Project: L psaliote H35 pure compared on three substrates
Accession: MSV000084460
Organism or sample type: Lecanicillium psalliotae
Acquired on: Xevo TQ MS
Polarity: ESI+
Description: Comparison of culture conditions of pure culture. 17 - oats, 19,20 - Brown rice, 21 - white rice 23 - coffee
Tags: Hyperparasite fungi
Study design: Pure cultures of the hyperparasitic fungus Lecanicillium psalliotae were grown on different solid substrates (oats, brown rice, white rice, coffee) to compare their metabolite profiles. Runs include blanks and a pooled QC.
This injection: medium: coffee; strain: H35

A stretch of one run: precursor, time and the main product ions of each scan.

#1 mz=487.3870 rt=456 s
strong (>30%): 175.087 176.071 469.391 487.383
medium (5-30%): 126.091 146.060 148.046 148.076 158.052 175.067 176.094 177.066 179.074 193.093 247.109 342.231 463.378

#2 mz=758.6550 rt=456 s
strong (>30%): 184.073
medium (5-30%): 185.079 498.380
weak (<5%): 60.080 86.095 86.103 125.001 184.117 184.176 185.210 186.083 199.105 245.788 265.251 279.167 304.113 364.183 377.320 424.172 464.226 480.366 480.385 496.350 497.370 499.385 583.357 739.247 758.658

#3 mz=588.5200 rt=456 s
strong (>30%): 306.275 307.267 307.286 325.299 326.293
medium (5-30%): 160.125 183.115 323.280 486.464 569.531 574.405 578.052

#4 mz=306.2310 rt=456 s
strong (>30%): 171.115 183.113 197.126 225.172 239.174 251.177
medium (5-30%): 81.069 112.088 152.102 155.080 169.095 172.122 180.135 184.129 185.132 211.141 211.162 226.168 229.869 237.128 237.168 249.160 253.186 265.161 277.207 293.276 294.219 301.152

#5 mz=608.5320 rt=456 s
strong (>30%): 329.260 608.527
medium (5-30%): 162.082 175.113 259.112 313.217 314.206 314.239 372.231 410.304 439.201 471.409 472.410 495.262 496.276 548.408 551.329 553.336 580.464 591.370
weak (<5%): 254.142 343.133 348.255 409.319 486.263 577.426 589.496

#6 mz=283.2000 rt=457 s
strong (>30%): 185.133 227.178
medium (5-30%): 122.103 147.126 149.137 157.094 159.123 173.129 186.135 199.145 200.157 201.159 213.166 214.103 225.167 239.126 241.193 245.129 268.051

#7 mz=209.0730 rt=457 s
strong (>30%): 141.135 155.087 167.087 181.097 183.116 194.112
medium (5-30%): 105.072 107.090 108.918 132.093 145.100 152.060 156.095 157.097 165.067 168.087 169.099 179.077 179.088 180.089 182.100 184.122 185.134 193.109 193.195 195.120 196.116 197.124

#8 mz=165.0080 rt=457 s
strong (>30%): 83.062 128.059 152.063 153.070
medium (5-30%): 124.997 141.074 145.063 154.062 154.078

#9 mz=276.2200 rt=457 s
strong (>30%): 120.075 134.100 147.124 169.094 194.198 201.041 207.128 218.078 223.153 231.208
medium (5-30%): 133.096

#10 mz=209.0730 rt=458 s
strong (>30%): 169.099 181.102 183.121 195.111
medium (5-30%): 115.054 131.083 143.091 155.084 166.065 166.082 167.084 169.114 170.104 171.111 171.123 179.083 180.088 182.106 194.108 195.124 196.132 197.121

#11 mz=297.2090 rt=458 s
strong (>30%): 85.100 135.128 189.174 213.164 214.161 227.181 241.194 241.207
medium (5-30%): 157.107 195.057 199.148 228.145 228.174

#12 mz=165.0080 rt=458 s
strong (>30%): 127.054 152.061 153.067

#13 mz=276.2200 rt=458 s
strong (>30%): 91.054 119.085 122.095 180.061 183.078 185.120 198.096 201.042 207.124 220.204 223.135 223.153 230.108 238.165 251.181 258.149 259.240 260.235 263.169

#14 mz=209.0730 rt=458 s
strong (>30%): 167.084 169.100 181.097 194.109
medium (5-30%): 100.952 120.075 142.078 153.073 156.096 157.101 165.071 168.095 169.114 170.054 170.121 179.086 180.090 183.118 184.122 193.106 195.105 195.123 196.116 196.131

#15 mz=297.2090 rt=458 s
strong (>30%): 200.175 227.185 228.185 241.194 279.166
medium (5-30%): 131.086 143.089 145.106 157.098 161.131 171.118 185.104 187.150 189.155 199.146 213.150 227.173 229.195 256.258 256.270 260.075 271.105

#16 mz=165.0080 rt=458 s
strong (>30%): 127.051 127.058 153.068 153.074
medium (5-30%): 124.086 152.061 152.894

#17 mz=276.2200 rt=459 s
strong (>30%): 105.069 128.059 147.115 161.129 175.084 209.127 241.181 248.150
medium (5-30%): 119.084 163.153 195.122 201.041 217.192

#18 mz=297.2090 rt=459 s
strong (>30%): 105.072 176.152 199.142 199.156 213.168
medium (5-30%): 57.071 109.104 157.100 183.119 195.119 201.168 213.153 215.178 217.203 227.175 227.186 228.172 237.162 254.208

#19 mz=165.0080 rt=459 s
strong (>30%): 120.087 127.051 141.073 153.070

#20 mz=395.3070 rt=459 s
strong (>30%): 76.029 95.080 135.076 146.998 163.037 173.100 187.148 263.259 265.785 283.343 298.263 312.247

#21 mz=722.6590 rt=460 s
strong (>30%): 185.222 265.153 314.134 439.166 442.348 460.364 480.359 482.988 685.430 706.630
medium (5-30%): 124.119 137.922 236.148 276.344 298.138 341.011 365.161 460.342 461.368 466.348 487.836 498.348 498.387 588.199 607.491 628.308 642.303 706.448

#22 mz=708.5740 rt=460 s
strong (>30%): 495.265 607.383 608.391
medium (5-30%): 239.034 276.260 294.099 386.238 398.164 496.273 497.272 498.119 531.496 551.301 551.331 552.310 552.351 637.416 663.434 663.467 665.460 708.582
weak (<5%): 212.114 265.156 427.355 552.923 636.420 664.499 676.549

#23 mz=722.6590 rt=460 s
strong (>30%): 442.363 460.360 685.441
medium (5-30%): 236.156 255.090 310.273 313.023 314.119 315.133 330.130 348.112 393.198 442.341 449.746 466.374 480.370 488.339 498.375 540.349 656.357 703.480 704.471 706.478 720.546

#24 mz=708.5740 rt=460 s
strong (>30%): 551.329 552.332 607.396 608.384 663.439
medium (5-30%): 239.175 259.774 273.259 285.087 308.116 330.108 333.140 334.126 352.255 406.211 408.186 445.156 468.320 495.257 495.281 496.273 588.461 648.658 663.470 664.457 670.420 675.471 689.471

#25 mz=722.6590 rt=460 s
strong (>30%): 499.390 685.439
medium (5-30%): 207.109 209.130 258.095 271.082 300.267 301.185 346.141 355.271 377.330 460.351 460.368 480.366 484.354 498.373 499.411 504.514 510.333 577.425 580.293 607.382 657.555 674.391 677.447 687.541 693.392 707.560

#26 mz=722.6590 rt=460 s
strong (>30%): 460.357 685.434
medium (5-30%): 236.156 315.095 345.261 388.118 439.291 442.344 456.382 462.342 480.368 481.371 498.388 542.358 569.295 673.490 683.440 703.357
weak (<5%): 343.167 372.260 410.111 443.351 456.360 461.364 493.378 495.341 499.391 594.377

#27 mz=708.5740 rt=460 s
strong (>30%): 495.270 496.269 551.321 551.344 552.340 607.390 608.396 663.444 664.455
medium (5-30%): 147.116 172.090 204.824 228.054 239.099 287.184 351.271 410.263 442.359 455.218 496.297 609.390 634.413 652.402 652.468 663.494 665.445 667.414 668.471

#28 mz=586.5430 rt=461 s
strong (>30%): 306.277
medium (5-30%): 307.284 324.288
weak (<5%): 101.924 133.099 173.141 181.102 217.114 229.191 245.220 266.239 275.979 300.735 304.268 305.261 306.111 306.350 307.261 308.291 310.239 322.245 325.293 325.312 475.399 568.513 569.516 570.508 571.505

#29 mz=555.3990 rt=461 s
strong (>30%): 279.175 326.190
medium (5-30%): 79.049 129.068 131.084 133.105 145.059 145.071 155.089 183.074 187.077 199.123 222.103 225.136 259.155 261.154 263.133 264.277 277.160 289.159 291.170 312.181 371.254 390.238 399.304 421.279 423.302 515.374

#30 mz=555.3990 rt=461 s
strong (>30%): 145.065 277.157 279.178
medium (5-30%): 115.058 183.081 186.105 187.113 191.087 195.086 196.087 197.096 211.109 223.105 224.116 231.074 239.143 245.089 253.163 262.142 276.211 277.221 278.160 299.204 323.123 328.262 431.320 445.256 516.373
